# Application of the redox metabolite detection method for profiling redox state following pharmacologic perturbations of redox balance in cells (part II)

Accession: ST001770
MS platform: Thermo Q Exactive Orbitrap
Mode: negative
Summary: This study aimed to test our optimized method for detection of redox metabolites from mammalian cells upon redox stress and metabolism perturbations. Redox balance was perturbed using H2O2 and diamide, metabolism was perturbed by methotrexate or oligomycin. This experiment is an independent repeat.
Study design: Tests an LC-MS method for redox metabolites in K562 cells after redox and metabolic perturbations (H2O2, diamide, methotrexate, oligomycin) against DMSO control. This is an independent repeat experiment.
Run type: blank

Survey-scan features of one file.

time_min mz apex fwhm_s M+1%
10.11 211.145 2.2e4 20 -
10.11 277.883 2.1e4 23 -
10.11 120.997 2.0e4 13 -
10.11 370.892 1.8e4 17 -
10.11 163.113 1.7e4 11 -
10.11 307.213 1.6e4 7 -
10.11 458.859 1.6e4 7 -
10.11 372.858 1.5e4 16 -
10.11 330.871 1.4e4 9 -
10.11 308.882 1.4e4 11 -
10.15 72.993 3.0e4 74 -
10.15 141.967 3.0e4 24 -
10.15 213.150 2.6e4 26 -
10.15 169.135 2.5e4 24 -
10.15 180.990 2.4e4 17 -
10.15 450.817 2.2e4 19 -
10.15 225.186 1.6e4 22 -
10.15 410.825 1.5e4 24 -
10.15 232.937 1.5e4 7 -
10.15 304.901 1.5e4 7 -
10.15 240.946 1.4e4 7 -
10.19 197.118 2.2e4 22 -
10.19 163.077 2.1e4 15 -
10.19 123.045 1.9e4 11 -
10.19 330.881 1.6e4 4 -
10.19 143.916 1.5e4 15 -
10.21 362.855 2.8e4 16 -
10.22 166.051 2.9e4 15 -
10.22 105.056 2.3e4 26 -
10.22 125.024 2.3e4 37 -
10.22 182.964 2.2e4 13 -
10.22 254.926 1.9e4 9 -
10.26 99.045 2.8e4 24 -
10.26 126.093 2.3e4 15 -
10.26 232.925 2.3e4 19 -
10.26 125.097 2.2e4 28 -
10.26 166.041 2.2e4 35 -
10.26 378.874 2.2e4 18 -
10.26 416.841 2.1e4 13 -
10.26 299.044 1.9e4 17 -
10.26 290.017 1.7e4 7 -
10.26 194.940 1.7e4 26 -
10.26 201.077 1.6e4 9 -
10.26 235.155 1.5e4 7 -
10.26 272.884 1.5e4 9 -
10.26 297.886 1.5e4 4 -
10.26 348.862 1.5e4 7 -
10.26 267.066 1.4e4 11 -
10.29 312.914 2.4e4 5 -
10.29 75.995 2.2e4 59 -
10.29 240.023 1.4e4 9 -
10.29 197.097 1.4e4 11 -
10.29 330.871 1.4e4 11 -
10.33 377.984 2.4e4 36 -
10.33 224.166 2.4e4 7 -
10.33 237.871 1.9e4 11 -
10.33 300.905 1.8e4 9 -
10.33 338.896 1.7e4 9 -
10.33 197.166 1.7e4 11 -
10.33 295.138 1.5e4 23 -
10.37 174.941 2.7e4 11 -
10.37 151.077 2.7e4 57 -
10.37 227.072 2.5e4 12 -
10.37 158.976 2.5e4 24 -
10.37 255.901 2.5e4 8 -
10.37 131.071 2.4e4 35 -
10.37 211.145 2.4e4 11 -
10.37 238.870 2.2e4 17 -
10.37 136.950 2.1e4 28 -
10.37 314.899 2.1e4 9 -
10.37 372.877 1.8e4 4 -
10.37 232.937 1.7e4 7 -
10.37 500.816 1.6e4 13 -
10.37 340.897 1.6e4 9 -
10.37 267.233 1.4e4 7 -
10.37 382.866 1.3e4 13 -
10.40 234.872 1.7e4 7 -
10.40 322.899 1.7e4 9 -
10.44 96.977 3.1e4 9 -
10.44 227.129 2.6e4 5 -
10.44 141.967 2.4e4 31 -
10.44 173.046 2.2e4 11 -
10.44 197.082 1.9e4 13 -
10.44 242.104 1.5e4 13 -
10.48 249.997 2.4e4 4 -
10.48 342.873 2.1e4 11 -
10.48 145.087 1.8e4 13 -
10.48 239.129 1.7e4 4 -
10.48 96.009 1.7e4 15 -
10.48 274.925 1.5e4 11 -
10.48 296.908 1.4e4 9 -
10.48 366.941 1.3e4 13 -
10.51 93.019 2.6e4 94 -
10.51 117.056 2.6e4 66 -
10.51 96.960 2.1e4 9 -
10.51 192.103 2.0e4 15 -
10.51 145.014 1.9e4 26 -
10.51 236.105 1.8e4 11 -
10.51 216.124 1.8e4 24 -
10.53 245.972 1.7e4 14 -
